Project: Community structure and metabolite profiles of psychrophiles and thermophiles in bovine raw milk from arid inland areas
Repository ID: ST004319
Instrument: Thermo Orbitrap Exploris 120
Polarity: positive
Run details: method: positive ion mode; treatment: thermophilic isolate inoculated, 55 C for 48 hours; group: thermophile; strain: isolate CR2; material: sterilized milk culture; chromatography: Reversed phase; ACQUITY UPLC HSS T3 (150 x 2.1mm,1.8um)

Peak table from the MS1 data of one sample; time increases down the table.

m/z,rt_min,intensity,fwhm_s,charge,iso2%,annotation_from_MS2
386.233,7.09,1.3e6,3,1,-,
482.370,7.09,6.4e5,5,1,-,
480.312,7.11,1.4e6,12,-,-,
368.389,7.13,6.2e5,21,-,-,
597.395,7.13,2.6e6,12,1,-,C40H53O4+
410.233,7.16,4.3e6,4,1,-,
688.523,7.17,9.0e5,6,1,-,
463.340,7.17,6.8e5,6,1,-,
644.495,7.18,1.9e6,5,1,11,
653.298,7.18,9.7e5,3,1,-,
852.205,7.18,6.9e5,3,-,-,
649.450,7.18,1.1e6,5,1,-,
601.472,7.19,8.4e5,5,1,-,
534.349,7.20,8.2e5,10,-,-,
600.469,7.20,2.7e6,5,-,-,
554.177,7.20,2.2e6,3,1,33,
605.424,7.20,1.5e6,5,1,-,
556.443,7.21,2.8e6,6,1,9,
519.139,7.21,7.2e5,4,1,-,
559.132,7.21,1.5e6,3,1,-,
851.213,7.21,6.7e5,10,-,-,
199.170,7.21,6.4e5,3,-,-,
532.343,7.22,1.1e7,11,1,-,
561.398,7.22,1.9e6,6,1,-,
862.823,7.22,7.7e5,1,-,-,
850.424,7.22,7.3e5,5,-,-,
469.393,7.22,6.0e5,7,-,-,
340.394,7.23,4.9e6,9,1,-,C23H50N+
512.416,7.23,2.9e6,7,1,8,C26H58NO8+
517.372,7.23,1.9e6,6,1,-,
473.345,7.23,1.8e6,7,-,-,
263.237,7.23,7.3e5,3,1,-,
280.264,7.24,6.8e6,3,1,-,
955.544,7.24,7.1e5,5,1,-,
468.390,7.25,2.0e6,7,-,-,
485.113,7.25,3.6e6,3,1,25,C23H21F3N2NaO3S+
463.131,7.25,2.4e6,3,1,26,
445.121,7.25,1.9e6,4,1,23,
480.158,7.25,9.2e5,2,1,33,
848.209,7.25,7.8e5,5,-,-,
297.083,7.25,7.6e5,3,-,-,
703.475,7.27,9.3e5,3,1,-,
354.410,7.28,3.0e6,11,1,-,
326.379,7.28,6.3e5,10,-,-,
781.563,7.28,6.2e5,2,-,-,
223.064,7.28,1.4e6,7,-,-,
355.070,7.28,9.9e5,7,-,-,
371.102,7.29,2.2e6,9,-,-,
631.194,7.29,2.9e6,5,1,12,
657.228,7.29,7.4e5,5,-,-,
629.196,7.30,1.1e7,5,-,-,
939.549,7.30,6.1e5,5,-,-,
656.227,7.31,1.3e6,4,-,-,
628.196,7.32,1.9e7,5,-,-,
633.151,7.32,1.2e7,5,1,41,
630.194,7.32,7.9e6,5,-,-,
593.158,7.32,2.1e6,5,1,45,
372.102,7.32,7.9e5,9,-,-,
429.319,7.33,2.4e6,4,1,-,
408.332,7.33,7.3e5,7,-,-,
385.293,7.34,2.0e6,4,-,-,
424.364,7.34,1.4e6,4,1,-,
851.413,7.34,1.3e6,1,-,-,
398.233,7.34,6.8e5,5,1,-,
341.267,7.36,2.4e6,3,1,-,
380.338,7.36,8.8e5,4,-,-,
319.285,7.36,8.7e5,3,-,-,
336.312,7.36,7.3e5,3,-,-,
363.311,7.36,6.6e5,4,-,-,
300.290,7.36,6.1e5,3,-,-,
487.212,7.37,6.2e5,3,-,-,
723.466,7.37,3.7e7,6,1,11,
718.510,7.37,5.4e6,6,1,13,
352.321,7.37,1.7e6,4,1,-,
746.541,7.37,1.1e6,4,1,-,
463.340,7.37,8.6e5,5,-,-,
496.385,7.37,8.5e5,8,1,-,
502.296,7.37,8.5e5,4,-,-,
701.484,7.37,8.1e5,5,-,-,
374.304,7.38,1.1e6,3,1,-,
601.423,7.38,8.8e5,4,-,-,
452.359,7.38,8.5e5,7,-,-,
369.262,7.38,5.9e5,7,-,-,
110.020,7.38,5.9e6,3,-,-,
600.419,7.38,1.4e6,4,-,-,
427.246,7.39,6.0e5,2,-,-,
457.314,7.41,1.6e6,7,1,-,
512.504,7.41,1.4e6,6,-,-,
413.288,7.41,1.3e6,8,-,-,
501.340,7.41,1.3e6,7,1,-,
540.411,7.41,9.9e5,7,-,-,
545.367,7.41,7.9e5,6,1,-,
637.306,7.41,6.2e5,2,1,-,
424.488,7.42,6.1e5,5,1,-,
553.257,7.43,8.0e5,2,1,-,
531.275,7.43,6.6e5,3,-,-,
847.218,7.46,7.6e5,5,-,-,
